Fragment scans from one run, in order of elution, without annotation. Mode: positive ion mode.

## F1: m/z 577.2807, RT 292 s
#Product m/z,RelativeIntensity [%]
311.1281,100.0
312.1309,21.6
291.1451,13.9
122.1056,11.9
113.0600,6.7
83.0504,5.9
557.2554,5.9
303.0830,5.7
314.3588,5.5
439.2822,5.5
319.1927,5.3
286.1375,5.1
245.1353,4.8
266.0916,4.8
360.1789,4.8
99.1145,4.6
125.0950,4.6
428.2622,4.6

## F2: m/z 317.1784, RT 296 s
#Product m/z,RelativeIntensity [%]
256.2610,100.0
135.1140,40.8
179.1441,39.2
123.1206,33.3
257.2653,33.3
91.0545,25.8
161.1345,24.2
212.2394,22.5
113.0578,21.7
114.0636,20.8
230.2476,19.2
299.1760,19.2
300.1634,18.3
129.0993,17.5
107.0884,15.8
197.1475,14.2

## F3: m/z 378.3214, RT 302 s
#Product m/z,RelativeIntensity [%]
378.3184,100.0
286.2732,40.8
132.1014,16.2
227.2022,15.4
355.1202,13.5
242.2493,12.8
121.1024,11.6
179.1467,10.3
91.0585,9.7
206.1403,8.4
97.1037,7.8
75.0472,7.6
211.1994,7.6
243.2595,7.6
204.0979,7.4
241.1850,6.5
360.3036,6.5
287.2730,6.3

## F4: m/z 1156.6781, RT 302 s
#Product m/z,RelativeIntensity [%]
1156.6890,100.0
945.5272,41.8
443.2516,39.8
425.2472,31.8
538.3199,30.1
343.1301,26.7
311.1238,25.6
669.4229,24.7
184.1734,21.0
317.1689,17.6
601.3452,16.8
622.0291,15.9
643.2767,15.9
670.4058,15.6
802.4758,15.6
556.3420,14.8
946.5189,13.9
938.8343,13.6

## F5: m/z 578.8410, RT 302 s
#Product m/z,RelativeIntensity [%]
311.1263,100.0
312.1320,40.1
313.1256,13.9
177.1147,12.1
86.0938,11.4
89.0619,10.3
142.9388,9.6
119.0877,8.3
141.1259,7.8
165.0962,7.0
235.2107,7.0
317.1814,6.9
380.0677,6.7
147.1153,6.3
282.2147,6.0
515.3318,6.0
117.0915,5.8
322.0973,5.8

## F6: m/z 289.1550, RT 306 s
#Product m/z,RelativeIntensity [%]
242.2476,100.0
289.1545,20.8
243.2467,8.1
122.0838,6.2
88.0755,6.0
118.0846,5.8
272.2561,4.7
246.2436,4.1
97.0992,4.0
269.0171,3.7
90.0453,3.5
263.1874,3.1

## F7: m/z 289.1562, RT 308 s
#Product m/z,RelativeIntensity [%]
242.2480,100.0
243.2544,25.9
122.0822,14.6
210.2262,6.3
140.1438,3.7
242.1834,3.7
88.0760,3.2
211.1710,3.2
271.1859,3.2
228.2358,3.1

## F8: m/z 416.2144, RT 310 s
#Product m/z,RelativeIntensity [%]
119.0854,100.0
135.0798,17.8
120.0897,12.4
416.2177,4.3

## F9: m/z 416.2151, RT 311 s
#Product m/z,RelativeIntensity [%]
119.0852,100.0
135.0798,12.7
120.0888,9.9
281.1353,3.0

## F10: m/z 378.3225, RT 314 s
#Product m/z,RelativeIntensity [%]
378.3220,100.0
286.2698,17.8
287.2752,12.5
242.2476,8.1
335.1580,4.9
132.1004,3.5
185.1200,3.5
187.2350,3.5
240.2323,3.2
212.1413,3.1
217.1138,3.0
360.2583,2.9
205.1600,2.7
336.1670,2.7
97.0600,2.6
102.0519,2.5
245.1384,2.5
353.7930,2.4

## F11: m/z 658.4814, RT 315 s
#Product m/z,RelativeIntensity [%]
117.0905,100.0
175.1336,67.7
233.1719,24.0
291.2134,13.9
176.1348,12.6
349.2567,11.0
465.3431,10.9
330.2032,10.3
349.1849,8.7
368.2818,8.4
135.1146,8.0
89.0537,7.0
600.4382,6.7
234.1740,6.6
272.2577,6.4
343.1277,6.4
367.2751,6.3
602.8978,6.3

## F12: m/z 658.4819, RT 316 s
#Product m/z,RelativeIntensity [%]
117.0909,100.0
175.1333,71.1
233.1744,25.2
291.2182,11.0
118.0975,9.3
176.1392,6.0
407.2965,5.8
349.2722,5.4
655.2855,5.3
655.3245,4.8
335.1646,4.4
81.0521,4.1
387.1492,4.1
625.3200,4.1
292.2213,4.0
309.2302,4.0
135.0774,3.9
351.2646,3.9

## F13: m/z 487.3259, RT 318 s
#Product m/z,RelativeIntensity [%]
487.3256,100.0
426.1466,11.3
147.1165,11.1
414.2652,10.4
353.2333,10.0
229.1570,8.5
405.1673,7.6
401.1610,7.4
413.2531,7.4
87.0445,7.0
173.1419,6.8
313.3063,6.8
90.0910,6.4
372.1132,6.4
332.0266,6.2
120.0883,6.0
121.0989,6.0
132.0549,6.0

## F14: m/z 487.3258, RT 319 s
#Product m/z,RelativeIntensity [%]
487.3257,100.0
421.1366,28.6
444.1528,26.7
247.1687,21.3
437.1931,17.8
353.2270,16.6
293.2085,16.1
426.1395,15.2
383.1617,14.2
307.1919,13.7
401.1760,13.0
419.1799,12.7
175.1420,12.0
445.1599,11.2
367.0979,10.8
427.2291,10.5
413.2494,9.3
233.1861,9.0

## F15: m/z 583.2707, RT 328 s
#Product m/z,RelativeIntensity [%]
583.2766,100.0
581.2919,98.5
343.1855,25.7
401.2255,23.7
523.2524,23.3
521.2736,22.6
522.2720,20.7
201.1645,20.4
463.2389,14.1
461.2563,11.7
89.0621,11.3
209.1103,9.1
220.1813,8.3
262.1995,8.3
261.1851,8.1
133.1043,8.0
467.3768,7.8
558.0197,7.6

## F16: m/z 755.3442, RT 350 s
#Product m/z,RelativeIntensity [%]
753.4979,100.0
755.3481,66.0
695.3274,20.2
753.3689,13.0
253.1953,12.1
635.3113,7.7
171.1172,6.1
575.2837,5.3
576.2876,5.2
313.2214,4.3
169.1022,4.0
515.2548,3.7
374.2544,3.5
145.0974,3.3
254.1971,3.2
636.3112,3.2

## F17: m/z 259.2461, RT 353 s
#Product m/z,RelativeIntensity [%]
230.2474,100.0
240.2319,50.3
259.2458,43.3
212.2380,17.0
231.2505,15.3
241.2368,5.5

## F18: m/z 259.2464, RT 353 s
#Product m/z,RelativeIntensity [%]
230.2479,100.0
259.2459,38.1
240.2323,37.6
212.2376,12.4
231.2498,11.1
241.2355,5.2

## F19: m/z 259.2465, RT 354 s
#Product m/z,RelativeIntensity [%]
230.2474,100.0
240.2328,49.0
259.2458,31.2
231.2500,16.5
212.2382,11.1
241.2343,5.9
213.2414,3.1

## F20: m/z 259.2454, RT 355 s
#Product m/z,RelativeIntensity [%]
230.2478,100.0
240.2319,39.9
259.2466,30.8
231.2515,14.9
212.2384,12.2
241.2384,4.9

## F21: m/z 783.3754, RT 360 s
#Product m/z,RelativeIntensity [%]
783.3820,100.0
781.3948,57.9
723.3812,26.6
663.3275,23.2
723.3502,21.5
541.3125,20.8
722.3945,20.2
780.3787,17.4
721.3803,17.0
483.2676,16.6
601.3317,16.4
133.1031,16.2
81.0709,15.7
724.3541,15.1
544.3176,14.9
543.2804,14.3
662.3584,14.0
199.1498,13.8

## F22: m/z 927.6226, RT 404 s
#Product m/z,RelativeIntensity [%]
927.6231,100.0
925.4795,23.4
923.6675,5.8
865.4636,4.5
625.3704,4.2
924.4977,4.2
805.4309,3.5
923.4977,3.1
685.3922,2.9
745.4153,2.6
924.6819,2.6
866.4562,2.5
505.3311,2.2
626.3724,2.1
565.3581,1.9
133.0833,1.8
271.2610,1.6
686.4102,1.3

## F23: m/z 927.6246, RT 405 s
#Product m/z,RelativeIntensity [%]
927.6227,100.0
925.4774,25.0
923.6766,6.6
865.4559,4.9
924.6649,3.4
923.4921,3.1
805.4332,2.8
685.3943,2.6
625.3713,2.6
89.0604,2.5
924.5033,2.4
746.4138,2.4
133.0853,2.3
866.4698,2.2
565.3519,1.9
745.4099,1.5
145.0992,1.4
505.3231,1.3

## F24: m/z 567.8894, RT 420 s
#Product m/z,RelativeIntensity [%]
567.8890,100.0
559.3764,90.9
89.0577,76.4
461.2652,65.9
133.0850,60.4
210.1171,56.3
559.8870,50.4
177.1130,38.2
85.0993,29.5
377.2116,29.5
144.0749,28.2
254.1390,27.3
537.3633,27.3
221.1446,25.5
557.4017,25.0
188.1032,24.1
309.1846,24.1
413.2812,23.6

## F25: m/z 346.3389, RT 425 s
#Product m/z,RelativeIntensity [%]
298.3094,100.0
328.3240,34.4
311.3117,25.6
209.0245,24.0
163.1468,22.4
177.0519,22.4
229.1534,18.4
299.3148,12.8

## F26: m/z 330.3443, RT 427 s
#Product m/z,RelativeIntensity [%]
312.3228,100.0
97.1091,76.1
310.3062,73.1
177.0948,70.1
268.2991,62.7
147.1167,55.2
328.3235,44.8
191.1758,41.8
223.1129,40.3
133.0996,37.3
310.3549,37.3
81.0702,35.8
286.3140,35.8
207.1335,34.3
313.2716,28.4
311.2341,25.4

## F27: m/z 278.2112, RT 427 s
#Product m/z,RelativeIntensity [%]
278.2113,100.0
151.0628,53.1
166.0871,51.2
134.0617,5.7
150.0561,5.6
167.0871,4.6
178.0242,2.1
246.8811,1.7

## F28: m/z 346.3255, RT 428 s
#Product m/z,RelativeIntensity [%]
346.3295,100.0
298.3135,25.1
90.0809,5.5
100.1166,5.5
344.3535,5.5
88.0644,5.3
122.0791,5.3
311.2308,5.0
127.0094,4.8
284.2945,4.6
266.2891,4.2
135.1027,4.0
344.3111,3.8
119.0883,3.2
299.2806,3.2

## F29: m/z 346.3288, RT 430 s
#Product m/z,RelativeIntensity [%]
346.3329,100.0
298.3083,52.9
76.9846,7.3
267.2303,7.1
86.0618,6.0
321.1247,6.0
241.1625,5.6
139.1093,5.2
85.0937,5.0
122.0156,4.8
299.3186,4.8
328.1895,4.6
313.2714,4.4
301.2084,4.2
116.0767,3.9
328.3174,3.9
81.0684,3.7

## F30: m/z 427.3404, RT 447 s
#Product m/z,RelativeIntensity [%]
427.3380,100.0
425.2896,27.5
307.2677,6.9
383.3647,6.9
167.1047,6.4
95.0873,6.1
411.2961,5.9
121.0693,5.7
179.1406,5.7
275.2588,5.4
311.2977,5.4
362.8175,5.4
425.2488,5.4
152.0181,4.7
217.1951,4.7
310.2715,4.2
220.9662,3.9

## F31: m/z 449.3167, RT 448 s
#Product m/z,RelativeIntensity [%]
183.1756,100.0
98.9851,58.8
281.1467,28.6
447.2838,13.4
183.0405,12.0
239.1548,12.0
299.2852,11.4
132.0561,9.1
168.1402,9.1
430.3222,8.6
433.3441,8.6
83.0869,8.3
267.1814,8.3
282.1541,8.3
212.2441,8.0
309.1357,7.7
185.2374,7.4
257.2531,7.4

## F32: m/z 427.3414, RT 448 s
#Product m/z,RelativeIntensity [%]
427.3383,100.0
322.3168,13.1
174.9270,12.0
425.2741,10.4
424.2546,7.4
175.9072,6.5
167.0780,6.2
285.2724,6.2
114.0897,6.0
176.0916,5.3
311.2924,4.8
312.3195,4.4
327.3174,4.1
382.3010,4.1

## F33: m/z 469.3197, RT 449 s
#Product m/z,RelativeIntensity [%]
469.3236,100.0
466.5458,20.7
467.3157,19.6
467.8158,16.8
81.0695,16.2
92.0575,16.2
121.0877,16.2
111.1253,15.6
466.3825,15.6
89.0592,15.1
113.1345,15.1
133.0889,15.1
289.2869,15.1
217.1838,14.0
132.0849,13.4
239.1480,12.9
333.1488,12.3
165.1358,11.2

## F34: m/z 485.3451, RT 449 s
#Product m/z,RelativeIntensity [%]
485.3490,100.0
175.1479,18.6
127.0770,11.4
227.1797,8.7
401.3173,8.7
481.9920,8.7
427.3379,7.5
161.1302,6.6
366.2296,6.3
479.7986,6.3
339.2808,5.4
425.3127,5.1
483.2767,5.1

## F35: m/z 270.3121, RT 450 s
#Product m/z,RelativeIntensity [%]
270.3133,100.0
85.1012,6.4
167.1368,5.3
254.2546,5.3
251.2046,4.8
226.1537,4.5
253.1510,4.3

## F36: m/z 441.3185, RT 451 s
#Product m/z,RelativeIntensity [%]
441.3214,100.0
203.9900,21.0
324.1900,4.7
135.1178,4.1
199.0058,3.9
202.8511,3.8
107.0839,3.3
323.2637,3.2
350.1996,3.1
438.5010,3.1
85.0269,2.5
162.1264,2.4
158.9900,2.4
141.1677,2.3
321.2789,2.3
421.3418,2.3
147.1160,2.2
157.9813,2.1

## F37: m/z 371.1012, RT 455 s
#Product m/z,RelativeIntensity [%]
355.0676,100.0
285.0097,60.9
356.0702,53.8
266.9974,38.1
357.0692,32.2
299.0641,27.0
91.0561,21.4
286.0090,20.2
268.9774,19.0
281.0535,12.9
283.0266,12.0
147.1168,9.6
151.0232,9.0
167.0523,8.7
214.9354,7.7
268.0031,7.7
249.0023,7.5
339.0384,7.0

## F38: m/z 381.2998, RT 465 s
#Product m/z,RelativeIntensity [%]
381.3005,100.0
379.2929,20.5
210.0327,9.3
364.3271,6.8
186.1259,6.2
238.0655,5.6
363.8363,5.6
239.1376,5.0
273.2090,5.0

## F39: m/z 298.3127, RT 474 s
#Product m/z,RelativeIntensity [%]
256.2637,100.0
298.3100,83.3
257.2668,11.6
296.2975,9.4
123.1138,3.6
98.0981,3.3

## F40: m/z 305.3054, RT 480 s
#Product m/z,RelativeIntensity [%]
305.3034,100.0
80.0497,36.0
164.0488,6.0
151.0994,5.9
83.0864,4.4
151.9306,3.9
149.0958,3.8
145.0811,3.6
301.8756,3.1
78.8761,2.4
199.1709,2.1

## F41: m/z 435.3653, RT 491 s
#Product m/z,RelativeIntensity [%]
98.9836,100.0
85.1012,11.1
311.2951,7.9
312.2980,6.3
116.9936,6.1
213.0036,5.1
118.0006,4.4
433.3014,4.1
140.0950,3.7
267.1692,3.7
105.0458,3.4
103.0757,3.2
169.1612,3.1
98.9533,3.0

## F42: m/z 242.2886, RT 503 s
#Product m/z,RelativeIntensity [%]
167.1239,100.0
130.0137,95.2
228.9126,71.4
85.1023,57.1
231.9014,57.1
174.1000,52.4
223.0450,52.4

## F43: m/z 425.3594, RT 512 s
#Product m/z,RelativeIntensity [%]
425.3608,100.0
87.0438,5.1
114.9354,3.2
286.2606,3.0
349.1770,2.9
184.0740,2.7
184.1207,2.7
391.0183,2.6
405.2564,2.6
421.0855,2.5
407.3652,2.4
235.2356,2.3
423.3198,2.3
299.8170,2.1
201.0201,2.0
219.2123,1.9
167.0557,1.8
175.1497,1.8

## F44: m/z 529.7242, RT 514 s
#Product m/z,RelativeIntensity [%]
117.0906,100.0
175.1324,37.5
233.1752,28.1
146.1143,19.0
118.0937,16.7
291.2192,11.6
367.2611,8.6
289.1630,6.3
176.1377,6.2
217.1244,6.2
177.1429,6.0
195.1452,5.9
221.1359,5.7
135.0987,5.4
85.1003,5.3
333.1864,5.3
501.3622,5.1
146.0634,5.0

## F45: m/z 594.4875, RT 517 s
#Product m/z,RelativeIntensity [%]
339.3239,100.0
340.3302,24.4
311.3058,22.1
117.0880,19.3
310.3144,19.0
594.4860,13.3
578.4689,10.6
173.1535,10.1
87.0423,9.9
336.2541,9.3
75.0425,8.3
203.1323,8.3
282.2767,8.1
231.1980,7.8
233.1741,7.8
361.2958,7.1
377.8025,7.0
328.2698,6.8

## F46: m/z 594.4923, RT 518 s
#Product m/z,RelativeIntensity [%]
339.3238,100.0
310.3090,21.1
340.3268,17.1
87.0446,14.4
175.1314,12.4
577.4729,10.3
594.4971,9.1
311.3176,8.8
99.0803,7.2
309.3295,5.8
101.0763,5.3
203.1472,5.0
164.9170,4.9
299.0604,4.9
154.1030,4.7
233.1744,4.4
167.1040,4.3
203.1335,4.3

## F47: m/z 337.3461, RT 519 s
#Product m/z,RelativeIntensity [%]
97.1004,100.0
96.0849,92.7
85.1008,81.8
86.0598,67.3
215.8753,65.5
81.0719,61.8
280.3210,61.8
126.1271,60.0
251.2346,60.0
111.1192,56.4
83.0854,52.7
123.1191,52.7
135.1164,52.7
142.1223,50.9
221.8894,50.9
176.0650,49.1
109.1008,47.3
184.1773,45.5

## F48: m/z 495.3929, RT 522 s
#Product m/z,RelativeIntensity [%]
98.9838,100.0
435.3607,24.5
267.1730,13.0
457.3370,7.6
116.9960,5.3
436.3701,3.9
268.1711,3.8

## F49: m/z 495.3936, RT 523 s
#Product m/z,RelativeIntensity [%]
98.9837,100.0
435.3604,17.7
267.1722,17.0
116.9942,6.5
457.3447,5.6
436.3693,5.0

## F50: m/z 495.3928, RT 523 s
#Product m/z,RelativeIntensity [%]
98.9838,100.0
435.3606,21.7
267.1751,16.6
457.3400,9.7
436.3628,7.0

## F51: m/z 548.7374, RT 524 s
#Product m/z,RelativeIntensity [%]
117.0905,100.0
175.1325,81.4
233.1754,49.2
146.1119,25.1
291.2172,18.4
108.0868,16.4
99.0787,8.8
101.0952,8.0
425.3042,7.9
137.0897,7.7
282.2813,7.5
114.0915,6.9
176.1350,6.4
137.1054,5.6
206.1343,5.6
545.3762,5.0
159.1394,4.4
79.0655,4.2

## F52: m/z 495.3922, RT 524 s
#Product m/z,RelativeIntensity [%]
98.9840,100.0
435.3596,14.2
267.1727,11.2
457.3329,3.3

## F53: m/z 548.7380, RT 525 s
#Product m/z,RelativeIntensity [%]
117.0904,100.0
175.1320,72.3
233.1734,25.3
146.1107,21.0
99.0803,11.9
545.8923,9.0
114.0912,8.6
291.2158,7.6
204.1553,7.5
157.1179,6.5
118.0941,6.5
173.1160,6.1
101.0956,6.1
108.0870,5.9
309.2271,5.4
87.0419,5.3
435.3700,4.8
137.1059,4.7

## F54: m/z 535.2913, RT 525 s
#Product m/z,RelativeIntensity [%]
198.9085,100.0
282.2766,48.5
533.3705,27.4
100.0747,20.3
225.0398,17.1
180.9007,15.7
263.0085,14.4
175.1340,13.5
299.3026,13.5
199.9145,13.3
499.2615,13.3
98.9855,12.2
196.9186,11.9
283.2856,11.4
264.1996,10.8
200.9081,10.6
281.2958,10.6
99.1181,10.0

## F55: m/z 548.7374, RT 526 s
#Product m/z,RelativeIntensity [%]
117.0910,100.0
175.1328,82.1
233.1742,41.1
146.1118,17.1
99.0817,15.6
291.2156,11.2
137.1085,10.7
115.0748,10.5
349.2552,9.1
176.1352,7.3
108.0857,6.1
204.1515,6.1
234.1860,6.1
118.0907,5.1
546.3804,4.2
296.2549,3.9
119.0946,3.9
465.3381,3.8

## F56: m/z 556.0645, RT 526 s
#Product m/z,RelativeIntensity [%]
117.0908,100.0
215.1456,70.6
124.0879,64.1
175.1345,53.6
186.1221,38.9
81.0303,28.9
233.1752,28.2
204.1531,24.0
87.0422,21.7
291.2213,19.1
99.0838,17.7
166.1264,16.8
157.1145,14.7
206.1369,14.2
157.0893,12.8
177.1141,12.6
101.0946,11.4
244.1654,11.2

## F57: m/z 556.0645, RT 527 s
#Product m/z,RelativeIntensity [%]
117.0909,100.0
175.1323,56.1
124.0860,38.5
81.0319,34.7
215.1457,29.3
233.1740,22.8
186.1263,17.9
554.4358,16.6
118.0942,16.0
273.1811,13.2
115.0769,13.1
302.2105,12.5
204.1552,10.1
244.1637,10.0
146.1105,9.7
255.1582,8.5
87.0451,8.3
98.9828,6.6

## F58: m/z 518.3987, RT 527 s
#Product m/z,RelativeIntensity [%]
84.0449,100.0
98.9841,64.3
516.3599,38.6
515.3482,29.8
435.3570,22.3
267.1739,20.5
117.0888,7.8
263.1154,7.4
203.1838,7.0
335.2209,6.8
514.9886,6.6
485.2422,6.2
149.0429,6.0
503.1200,5.8
301.0594,5.2
455.3187,5.2
85.1026,5.0
436.3727,5.0

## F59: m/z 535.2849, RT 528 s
#Product m/z,RelativeIntensity [%]
198.9082,100.0
98.9838,36.6
180.9012,28.8
196.9158,18.8
199.9087,18.4
282.2812,17.5
100.0755,14.4
517.2678,11.8
281.2958,9.5
283.2778,9.5
482.2643,8.9
532.3898,8.9
183.0393,8.0
355.0677,8.0
176.9216,7.4
293.7251,7.2
268.9954,7.0
419.3014,7.0

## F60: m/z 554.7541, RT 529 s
#Product m/z,RelativeIntensity [%]
175.1325,100.0
117.0906,99.6
233.1738,64.7
186.1245,49.5
215.1455,44.5
124.0851,33.3
204.1541,27.3
118.0928,25.5
81.0318,24.5
146.1117,23.9
87.0444,22.5
147.1149,20.9
273.1901,20.2
371.2390,13.8
99.0818,13.3
291.2129,13.3
157.1183,11.7
244.1558,11.0

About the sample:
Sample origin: Homo sapiens
Mass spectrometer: maXis impact HD
Material: stool (fecal swab)
Extract: 90% ethanol-water
Method: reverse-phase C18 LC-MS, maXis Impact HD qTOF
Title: American Gut Phase 1 - Metabolomics
